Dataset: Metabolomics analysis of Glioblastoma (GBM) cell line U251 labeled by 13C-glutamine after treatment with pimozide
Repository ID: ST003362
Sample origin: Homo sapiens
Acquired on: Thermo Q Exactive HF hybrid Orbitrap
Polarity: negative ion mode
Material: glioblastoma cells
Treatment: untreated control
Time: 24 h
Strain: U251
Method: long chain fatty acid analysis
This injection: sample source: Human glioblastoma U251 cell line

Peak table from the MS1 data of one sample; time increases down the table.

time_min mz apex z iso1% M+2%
10.82 546.320 5.0e4 - - -
10.82 550.260 6.8e4 - - -
10.83 560.336 7.4e4 - - -
10.83 475.331 7.0e4 - - -
10.83 375.161 1.4e5 1 27 -
10.83 285.244 6.1e4 - - -
10.83 565.007 5.2e4 - - -
10.83 569.334 5.1e4 - - -
10.83 329.155 2.5e5 1 26 -
10.84 216.854 5.5e4 - - -
10.84 405.208 2.0e5 1 27 -
10.84 570.284 7.8e4 - - -
10.84 287.223 6.3e4 - - -
10.84 686.279 5.5e4 - - -
10.84 479.375 4.9e4 - - -
10.84 391.192 1.7e5 1 27 -
10.84 696.352 5.6e4 1 46 -
10.85 549.328 1.1e5 1 29 -
10.85 535.313 1.2e5 1 32 -
10.85 520.269 6.1e4 - - -
10.86 249.150 8.7e4 - - -
10.86 339.182 7.7e4 - - -
10.86 660.390 1.1e5 - - -
10.87 648.347 8.0e4 1 48 -
10.87 582.369 7.3e4 - - -
10.87 563.349 6.0e4 - - -
10.87 634.335 5.4e4 - - -
10.88 690.404 1.0e5 1 36 -
10.88 638.278 8.0e4 1 40 -
10.88 704.418 7.6e4 1 41 -
10.88 360.223 5.4e4 - - -
10.88 578.221 6.2e4 - - -
10.89 560.295 5.5e4 - - -
10.89 325.202 5.2e4 - - -
10.90 278.148 2.1e5 - - -
10.90 480.345 1.6e5 1 27 -
10.90 466.331 2.4e5 1 26 -
10.90 419.303 5.6e4 - - -
10.90 579.306 4.9e4 - - -
10.90 699.383 2.2e5 1 32 -
